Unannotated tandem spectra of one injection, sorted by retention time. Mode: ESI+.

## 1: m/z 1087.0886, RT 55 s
peaks = [(120.078,8),(149.060,8),(166.086,21),(167.088,5),(188.068,13),(227.081,6),(375.210,8),(398.253,8),(578.642,10),(922.008,100),(922.172,9),(923.012,34),(924.000,7),(925.770,8)]

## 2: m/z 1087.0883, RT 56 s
peaks = [(120.079,5),(166.084,35),(282.118,6),(390.232,6),(609.086,7),(627.095,6),(650.260,6),(656.158,7),(795.447,6),(837.684,6),(856.674,6),(922.010,100),(922.128,4),(923.012,17),(924.001,4)]

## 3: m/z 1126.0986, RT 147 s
peaks = [(102.045,12),(116.074,14),(140.067,9),(144.076,13),(146.058,11),(188.069,64),(189.078,13),(190.074,10),(191.156,9),(203.047,15),(204.056,9),(205.095,100),(206.097,13),(207.100,12),(221.004,11),(227.080,9),(276.127,11),(318.143,10),(376.173,11),(388.146,11),(418.145,10),(471.161,11),(484.239,10),(495.184,12),(644.176,10),(716.122,9),(743.222,9),(758.682,10),(782.115,12),(919.937,10),(922.007,20),(922.079,11),(922.145,10),(923.003,9),(972.503,10),(1074.880,9)]

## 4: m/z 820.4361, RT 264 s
peaks = [(79.000,8),(86.098,10),(116.084,9),(147.077,9),(181.092,8),(200.137,9),(229.154,17),(244.128,100),(245.126,19),(246.146,9),(290.151,11),(298.177,9),(358.169,9),(358.213,8),(360.189,22),(378.223,10),(408.185,9),(452.295,10),(453.184,14),(474.737,9),(528.250,10),(555.327,18),(598.303,10),(609.346,10),(611.828,9),(621.348,16),(639.362,10),(656.331,19),(657.327,11),(657.408,9),(670.310,9),(677.317,9),(700.340,15),(716.862,9),(737.403,9),(817.433,11)]

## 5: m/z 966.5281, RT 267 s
peaks = [(263.139,6),(310.140,4),(360.193,100),(361.194,28),(362.206,5),(409.205,5),(410.214,5),(459.253,6),(480.286,4),(508.274,14),(509.281,6),(579.353,3),(607.343,14),(791.266,3)]

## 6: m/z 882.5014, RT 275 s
peaks = [(104.053,7),(201.120,7),(221.072,7),(227.101,16),(230.106,9),(244.128,9),(342.178,7),(344.182,100),(345.181,28),(346.185,11),(360.188,21),(417.223,7),(444.243,9),(455.107,8),(455.208,9),(472.260,13),(512.740,8),(544.338,7),(547.182,8),(583.318,10),(587.343,7),(598.362,7),(702.411,7),(734.378,7),(739.440,14),(740.433,8),(809.416,7),(820.499,11),(821.483,17),(824.391,7),(837.917,8),(838.504,59),(838.670,14),(839.505,31),(840.513,14),(880.527,8)]

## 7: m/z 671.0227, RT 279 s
peaks = [(98.060,19),(126.052,24),(150.944,15),(155.155,17),(171.149,15),(183.147,41),(211.143,100),(212.146,18),(213.154,16),(245.113,27),(291.262,18),(300.181,16),(309.199,16),(313.121,14),(314.193,15),(345.179,19),(373.178,16),(376.727,17),(425.209,64),(425.714,17),(427.911,14),(442.140,15),(447.120,15),(460.284,26),(463.767,16),(473.271,40),(523.818,15),(527.846,15),(573.842,19),(622.851,18),(632.997,28),(633.320,25),(633.642,16),(633.677,17),(634.994,15),(671.016,16)]

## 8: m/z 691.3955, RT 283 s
peaks = [(154.084,21),(227.103,27),(229.117,16),(235.141,15),(244.120,13),(245.113,43),(248.137,14),(263.144,13),(326.165,17),(341.189,13),(342.178,25),(344.178,100),(345.178,29),(354.219,18),(360.190,22),(398.140,13),(405.204,21),(417.695,14),(417.736,13),(424.742,35),(455.267,14),(456.272,29),(461.307,14),(473.284,15),(474.276,16),(474.779,27),(505.805,17),(523.815,25),(551.488,15),(556.330,19),(564.094,14),(583.319,85),(584.323,21),(621.906,13),(638.349,15),(682.384,13)]

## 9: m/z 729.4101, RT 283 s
peaks = [(81.868,11),(101.069,12),(200.137,70),(201.122,12),(227.097,33),(228.102,19),(228.134,51),(229.152,17),(230.112,14),(245.111,12),(247.126,17),(310.668,12),(325.183,17),(326.170,18),(342.181,15),(344.179,100),(345.182,24),(359.077,12),(359.710,11),(360.184,13),(394.732,12),(406.217,14),(411.215,12),(417.760,11),(430.133,12),(433.732,12),(455.261,16),(463.745,19),(468.267,18),(472.286,17),(482.270,13),(580.849,13),(583.315,76),(584.319,29),(631.795,13),(682.386,14)]

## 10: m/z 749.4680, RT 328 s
peaks = [(91.109,4),(130.999,3),(175.110,4),(178.953,5),(197.127,3),(212.800,4),(213.154,3),(227.181,4),(231.084,4),(264.134,6),(266.150,100),(267.152,7),(284.160,14),(346.186,3),(359.158,4),(376.181,4),(392.718,4),(393.726,8),(415.271,3),(417.840,3),(455.157,4),(489.239,3),(504.539,4),(505.290,3),(506.309,3),(506.801,5),(507.303,6),(509.311,30),(509.376,6),(510.322,7),(600.960,4),(656.953,3),(668.000,3),(683.617,3)]

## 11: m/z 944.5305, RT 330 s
peaks = [(85.026,20),(109.099,24),(115.035,12),(129.056,27),(129.973,14),(140.112,13),(141.017,22),(147.064,14),(163.061,13),(175.152,13),(177.041,15),(193.159,13),(217.198,18),(221.191,20),(229.914,12),(233.226,13),(243.213,14),(247.197,12),(248.208,14),(257.278,15),(309.071,14),(383.331,19),(405.352,14),(409.165,14),(423.357,100),(424.365,36),(425.376,13),(441.371,62),(442.379,25),(443.373,18),(548.271,12),(599.394,18),(600.402,20),(617.400,20),(783.473,14),(830.384,13)]

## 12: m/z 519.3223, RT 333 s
peaks = [(69.078,8),(123.044,6),(124.098,7),(129.097,6),(130.081,6),(130.097,7),(131.003,5),(137.177,8),(138.924,6),(140.013,10),(149.009,8),(188.033,7),(188.057,6),(194.057,8),(199.914,7),(211.142,6),(217.134,6),(249.025,8),(260.163,100),(261.053,6),(261.166,14),(262.159,8),(266.150,5),(292.945,7),(299.135,7),(314.945,6),(318.227,7),(332.886,7),(339.890,7),(352.163,7),(362.947,6),(362.977,6),(393.984,7),(427.098,6),(443.886,12),(469.859,7)]

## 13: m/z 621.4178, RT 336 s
peaks = [(120.892,13),(126.989,12),(150.842,11),(151.006,13),(177.986,12),(188.152,12),(190.082,13),(190.189,10),(227.151,19),(237.128,9),(260.983,12),(288.869,9),(293.224,9),(318.948,11),(330.110,9),(335.007,10),(343.237,10),(345.095,9),(345.805,9),(348.012,11),(356.098,11),(361.936,16),(382.006,10),(398.062,11),(400.803,11),(406.936,14),(429.892,11),(461.015,9),(476.826,9),(477.204,9),(528.062,9),(533.053,12),(542.990,17),(548.884,9),(595.892,15),(621.416,100)]

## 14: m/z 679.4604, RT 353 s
peaks = [(74.096,17),(123.117,13),(151.011,10),(164.988,15),(169.016,11),(175.134,12),(215.028,9),(216.251,9),(223.054,15),(223.098,10),(233.153,13),(272.112,13),(274.069,15),(300.889,9),(353.220,11),(362.278,10),(373.910,11),(383.095,12),(389.020,10),(451.023,12),(480.445,12),(490.837,9),(508.087,9),(513.055,11),(546.364,11),(562.319,9),(583.242,10),(595.374,12),(604.880,10),(608.823,11),(632.890,11),(638.915,12),(640.881,12),(650.915,9),(654.287,11),(679.459,100)]

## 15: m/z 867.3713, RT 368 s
peaks = [(437.191,13),(438.195,6),(453.166,100),(454.169,26),(455.168,14),(456.168,3)]

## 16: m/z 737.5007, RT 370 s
peaks = [(120.912,10),(120.962,14),(152.100,9),(154.999,11),(164.012,10),(175.031,8),(176.037,8),(185.912,9),(231.042,10),(256.869,9),(259.072,9),(276.950,9),(293.224,9),(297.306,10),(321.884,9),(322.112,14),(322.979,11),(323.180,8),(323.304,21),(332.158,11),(338.974,9),(339.030,8),(342.192,9),(360.165,9),(393.656,13),(437.192,100),(437.319,8),(438.196,34),(439.200,18),(465.105,8),(468.352,9),(578.871,9),(615.062,8),(644.681,10),(702.536,10),(737.501,52)]

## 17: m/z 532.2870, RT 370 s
peaks = [(84.975,4),(118.084,5),(119.089,11),(122.923,6),(149.023,5),(157.033,7),(186.034,7),(202.110,7),(207.106,5),(211.110,5),(230.157,5),(255.018,6),(263.068,7),(283.141,5),(294.901,4),(312.031,6),(318.146,5),(327.072,5),(328.980,6),(330.862,5),(348.030,6),(368.379,5),(383.682,5),(395.070,6),(401.477,6),(409.937,5),(412.106,5),(418.470,6),(421.117,5),(436.276,5),(437.193,100),(437.257,5),(438.197,66),(439.204,8),(469.889,5),(494.892,5)]

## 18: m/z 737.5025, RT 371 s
peaks = [(129.101,13),(135.011,10),(139.029,8),(151.008,9),(153.043,8),(167.984,7),(187.080,10),(197.125,10),(218.161,9),(223.086,10),(229.061,10),(231.075,9),(235.182,8),(254.149,7),(263.894,12),(295.051,7),(323.208,8),(323.297,13),(332.005,9),(343.218,9),(357.138,7),(423.941,9),(437.192,88),(437.293,7),(438.196,9),(486.915,7),(489.146,10),(548.297,7),(551.094,9),(597.752,8),(599.479,8),(599.513,8),(628.704,9),(644.887,11),(659.825,9),(737.499,100)]

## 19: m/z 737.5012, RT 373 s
peaks = [(120.969,8),(162.085,6),(163.033,6),(175.139,6),(178.037,6),(197.988,6),(208.964,6),(225.922,7),(245.135,6),(285.964,9),(323.304,9),(324.142,13),(326.332,8),(328.040,8),(335.707,8),(383.753,7),(413.135,8),(430.973,6),(435.765,9),(437.189,100),(438.196,23),(443.225,8),(466.877,6),(478.308,6),(503.165,7),(529.475,6),(530.926,6),(571.567,6),(598.998,6),(620.205,6),(644.262,6),(684.584,7),(691.352,9),(696.385,6),(701.867,6),(737.502,55)]

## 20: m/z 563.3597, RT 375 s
peaks = [(129.088,5),(137.853,3),(183.788,4),(224.988,3),(236.991,4),(272.210,4),(274.271,5),(291.311,4),(292.106,5),(292.166,44),(293.166,14),(294.183,100),(294.803,5),(295.052,5),(295.183,32),(296.185,5),(296.221,3),(297.080,4),(297.187,4),(310.151,4),(311.185,3),(312.189,11),(313.186,4),(317.134,4),(323.145,4),(349.186,3),(361.204,3),(387.466,3),(395.913,3),(464.215,3),(465.171,3),(468.882,4)]

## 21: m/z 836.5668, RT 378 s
peaks = [(292.167,12),(293.171,7),(294.181,100),(295.185,21),(310.176,5),(312.193,5),(565.369,7),(566.371,4)]

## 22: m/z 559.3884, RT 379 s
peaks = [(50.967,4),(90.978,4),(159.065,4),(173.829,5),(174.151,5),(175.908,4),(193.862,4),(203.097,5),(213.230,4),(215.019,5),(225.169,4),(233.156,5),(249.226,4),(263.145,4),(270.184,29),(271.187,12),(272.200,100),(272.328,5),(273.200,16),(274.204,4),(274.234,4),(275.100,6),(286.960,4),(288.196,60),(289.201,7),(290.202,8),(292.173,6),(294.181,12),(312.192,8),(379.171,4),(382.150,4),(386.952,7),(417.169,4),(418.283,4),(469.325,4),(469.880,4)]

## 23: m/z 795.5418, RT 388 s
peaks = [(112.027,10),(117.091,9),(144.069,11),(153.016,11),(175.029,11),(175.131,13),(176.066,8),(300.964,9),(302.020,10),(344.897,14),(368.845,12),(431.328,11),(507.993,9),(542.893,9),(544.029,8),(547.698,10),(549.243,9),(558.305,9),(569.393,8),(575.047,8),(593.997,9),(621.137,8),(627.081,13),(627.226,8),(632.014,8),(639.769,14),(646.060,10),(677.457,8),(680.617,10),(685.115,11),(687.902,8),(697.051,8),(699.094,10),(706.008,12),(792.972,9),(795.544,100)]

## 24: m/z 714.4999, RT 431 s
peaks = [(95.084,17),(95.907,13),(97.100,14),(131.004,16),(146.023,14),(172.036,13),(187.146,12),(215.069,13),(239.240,15),(241.014,14),(247.251,17),(253.127,15),(265.256,22),(280.255,13),(280.279,13),(286.145,16),(298.240,13),(300.151,12),(313.255,13),(313.325,13),(394.344,14),(399.126,16),(419.142,16),(425.138,15),(432.775,15),(481.313,14),(489.253,12),(501.019,14),(524.766,13),(526.220,12),(575.501,33),(576.506,27),(577.520,100),(581.617,14),(619.984,15),(641.345,12)]

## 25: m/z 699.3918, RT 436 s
peaks = [(86.097,8),(112.997,7),(115.097,11),(169.011,13),(200.097,10),(211.133,8),(230.942,12),(232.086,8),(315.104,37),(341.108,8),(353.234,7),(354.068,9),(377.280,8),(383.153,7),(407.276,35),(407.332,8),(408.112,8),(408.288,17),(430.738,9),(438.350,8),(440.997,7),(450.989,8),(496.866,7),(503.246,15),(504.124,7),(509.997,9),(521.155,9),(532.787,9),(547.497,7),(553.325,17),(555.326,7),(580.973,8),(597.490,9),(637.162,7),(688.741,7),(699.389,100)]

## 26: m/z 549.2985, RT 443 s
peaks = [(83.087,9),(104.993,9),(107.950,7),(122.997,7),(133.096,8),(145.049,7),(176.069,7),(203.977,6),(210.135,7),(215.095,6),(233.110,11),(248.141,6),(270.173,7),(275.120,7),(307.967,5),(316.132,9),(318.912,6),(333.176,6),(344.129,9),(361.165,8),(367.289,7),(378.331,7),(379.168,100),(379.220,7),(379.337,10),(380.170,32),(381.173,9),(403.259,10),(420.171,5),(438.334,7),(488.970,6),(499.204,6),(506.072,6),(512.303,7),(546.368,6),(549.302,10)]

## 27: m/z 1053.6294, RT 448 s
peaks = [(197.150,4),(264.120,5),(379.172,11),(380.043,3),(380.182,4),(399.146,4),(403.743,6),(462.015,3),(463.824,4),(466.706,4),(502.354,3),(516.167,4),(527.316,7),(527.353,3),(528.342,3),(529.315,3),(543.308,5),(544.294,10),(547.661,4),(549.299,100),(550.302,24),(551.201,5),(551.308,4),(552.316,4),(553.338,3),(561.284,4),(562.292,4),(563.297,3),(567.275,3),(569.090,3),(578.532,3),(617.298,4),(621.375,3),(922.001,3),(1048.617,3),(1049.627,4)]

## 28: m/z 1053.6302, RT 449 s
peaks = [(147.060,7),(181.098,6),(341.266,6),(351.231,6),(367.712,8),(379.168,14),(380.173,7),(390.119,5),(391.156,6),(392.152,6),(407.266,5),(419.235,5),(455.324,5),(527.319,14),(543.282,8),(545.282,5),(545.365,8),(546.345,6),(546.959,6),(549.302,100),(550.304,40),(550.392,5),(550.521,5),(551.312,11),(561.289,5),(562.289,8),(565.277,7),(565.359,6),(567.105,7),(584.847,5),(619.355,5),(650.408,6),(734.917,5),(882.965,6),(884.383,7),(1048.587,5)]

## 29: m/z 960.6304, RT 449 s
peaks = [(117.089,6),(152.959,4),(172.137,6),(176.069,4),(211.137,4),(232.080,4),(233.174,5),(253.893,3),(267.159,3),(295.188,4),(325.992,5),(367.438,3),(373.122,4),(399.917,4),(417.345,3),(430.285,4),(452.291,4),(455.060,5),(455.149,4),(455.297,100),(456.301,42),(457.302,7),(458.299,4),(481.003,4),(527.320,35),(527.415,8),(528.326,16),(529.318,8),(531.302,3),(543.283,3),(549.295,4),(565.198,4),(609.264,5),(666.245,3),(901.097,4),(959.104,4)]

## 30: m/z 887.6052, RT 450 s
peaks = [(63.037,11),(95.085,7),(117.089,6),(184.077,6),(225.128,5),(242.271,8),(267.153,6),(273.001,8),(334.204,6),(359.272,5),(378.916,6),(396.823,5),(423.941,5),(431.060,5),(433.255,11),(455.298,100),(456.046,6),(456.301,37),(456.344,6),(456.359,7),(457.303,5),(527.315,5),(535.223,8),(543.286,8),(549.297,11),(550.308,9),(571.302,6),(579.580,9),(581.487,5),(589.254,6),(601.219,6),(675.208,5),(684.289,6),(735.968,6),(795.191,6),(847.247,6)]

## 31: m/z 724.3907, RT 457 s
peaks = [(95.089,13),(101.057,11),(147.111,10),(176.074,12),(233.120,12),(239.245,9),(242.280,11),(243.129,12),(245.120,9),(251.057,20),(251.085,10),(256.825,12),(277.970,10),(282.279,9),(313.216,9),(328.109,13),(333.111,9),(379.195,12),(383.173,9),(385.230,10),(413.039,10),(422.007,9),(425.195,10),(453.221,12),(494.835,11),(525.233,100),(525.289,19),(526.227,11),(547.196,10),(553.264,38),(558.385,12),(579.527,15),(685.433,31),(686.445,14),(705.453,12),(724.389,16)]

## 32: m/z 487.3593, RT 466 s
peaks = [(135.113,13),(145.049,9),(147.121,8),(166.984,10),(167.020,11),(227.122,10),(244.165,13),(250.984,10),(271.027,7),(311.028,6),(312.812,7),(313.980,9),(316.139,5),(324.837,11),(325.242,6),(351.835,11),(360.845,8),(368.231,12),(371.167,6),(371.251,9),(401.290,9),(403.216,7),(425.191,7),(442.185,9),(444.239,5),(445.262,11),(452.388,5),(478.770,8),(485.229,10),(485.286,7),(487.359,100)]

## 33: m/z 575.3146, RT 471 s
peaks = [(91.877,5),(99.959,3),(104.057,4),(104.993,5),(129.067,5),(129.101,4),(135.008,4),(149.018,8),(165.055,4),(170.999,5),(202.110,4),(215.101,7),(233.110,6),(234.110,3),(246.912,4),(250.172,4),(279.201,4),(293.878,5),(305.138,8),(305.315,4),(332.321,4),(334.346,4),(367.201,4),(374.209,4),(379.012,5),(379.168,100),(380.175,15),(382.651,6),(397.175,3),(398.170,4),(411.241,4),(476.688,5),(504.236,3),(514.321,5),(572.342,4),(575.315,10)]

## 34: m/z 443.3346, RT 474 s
peaks = [(95.085,11),(97.069,11),(149.136,7),(151.008,12),(175.034,9),(179.161,11),(203.098,12),(210.040,12),(233.116,21),(234.107,7),(235.124,11),(253.187,10),(255.187,9),(280.082,9),(283.263,21),(284.256,12),(287.034,6),(306.177,9),(309.280,9),(333.311,9),(334.026,5),(334.386,7),(340.325,10),(350.077,8),(350.241,7),(372.961,5),(399.241,7),(400.776,8),(443.334,100)]

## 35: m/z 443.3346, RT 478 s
peaks = [(110.102,12),(131.004,7),(140.070,11),(141.166,6),(163.000,11),(195.098,8),(197.083,7),(208.092,9),(230.113,5),(233.114,12),(234.117,6),(252.909,9),(254.927,9),(284.166,7),(291.023,9),(310.208,7),(332.006,9),(332.941,7),(340.309,7),(341.322,9),(356.167,8),(380.252,9),(381.269,7),(385.192,8),(398.964,8),(403.212,12),(438.264,8),(441.349,8),(443.333,100)]

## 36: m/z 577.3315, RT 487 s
peaks = [(87.045,9),(97.915,10),(104.998,7),(110.073,10),(113.057,9),(134.017,7),(149.014,9),(156.961,7),(165.950,10),(166.091,10),(233.100,8),(245.135,11),(261.139,8),(263.142,9),(303.155,9),(330.164,8),(358.353,7),(373.441,11),(379.168,100),(379.209,14),(380.172,26),(380.225,8),(381.174,9),(382.165,7),(382.212,8),(383.211,8),(397.206,9),(407.201,32),(407.289,11),(408.211,10),(408.269,10),(423.233,9),(423.986,8),(575.345,10),(575.421,10),(577.331,20)]

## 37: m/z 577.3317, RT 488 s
peaks = [(104.947,3),(104.993,15),(111.041,4),(168.028,4),(190.771,3),(192.814,5),(215.100,4),(219.102,4),(220.930,4),(221.007,5),(233.053,4),(233.113,12),(234.112,4),(243.104,5),(245.079,4),(261.149,7),(262.150,4),(290.711,3),(313.758,6),(317.707,4),(357.349,4),(375.195,3),(377.312,4),(379.169,100),(380.171,27),(393.188,3),(407.199,40),(407.261,4),(408.207,5),(408.257,5),(410.723,4),(434.236,4),(470.170,5),(475.214,4),(575.416,10),(577.327,9)]

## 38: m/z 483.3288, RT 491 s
peaks = [(123.115,13),(131.149,9),(133.080,11),(137.126,8),(151.138,8),(153.127,10),(169.048,8),(181.165,10),(208.032,8),(213.138,13),(215.072,12),(217.053,11),(224.065,10),(225.051,34),(233.114,10),(239.159,11),(266.018,8),(266.994,6),(267.152,8),(268.155,9),(268.993,10),(269.185,8),(295.189,30),(296.187,23),(297.197,11),(299.068,12),(300.086,11),(301.061,10),(321.289,10),(348.113,9),(391.177,6),(454.234,18),(480.246,8),(480.416,13),(483.331,100)]

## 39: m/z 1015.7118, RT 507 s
peaks = [(140.064,11),(279.250,8),(337.234,10),(351.947,11),(353.257,14),(355.274,13),(357.161,9),(438.188,11),(440.129,11),(507.240,10),(545.142,10),(592.486,10),(593.188,13),(603.345,9),(604.933,15),(644.095,7),(651.259,7),(656.184,11),(664.859,8),(684.018,7),(684.189,9),(684.335,12),(685.437,100),(686.437,53),(687.432,22),(689.206,10),(689.289,8),(693.712,11),(698.148,7),(704.445,8),(763.479,12),(765.135,8),(769.739,9),(826.046,12),(898.979,11),(1013.538,7)]

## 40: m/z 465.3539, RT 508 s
peaks = [(95.930,6),(102.089,6),(120.087,6),(166.083,6),(184.175,6),(193.961,4),(199.002,3),(245.802,4),(288.343,5),(299.256,3),(311.256,7),(311.296,13),(319.172,3),(323.166,2),(328.318,4),(330.027,2),(353.229,11),(353.265,4),(360.230,5),(368.352,20),(369.353,6),(371.009,5),(385.304,3),(386.402,4),(458.710,6),(463.341,4),(465.355,100)]

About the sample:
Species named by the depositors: Homo sapiens
Acquired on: maXis
Study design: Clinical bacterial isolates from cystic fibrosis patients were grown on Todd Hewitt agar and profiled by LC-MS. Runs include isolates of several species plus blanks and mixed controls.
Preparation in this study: Isolates grown on Todd Hewitt agar plates, extracted and analyzed by LC-MS on a maXis qTOF.
This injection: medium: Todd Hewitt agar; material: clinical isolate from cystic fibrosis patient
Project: CF Strains Todd Hewitt Agar
Keywords: Cystic fibrosis, bacterial isolates
Repository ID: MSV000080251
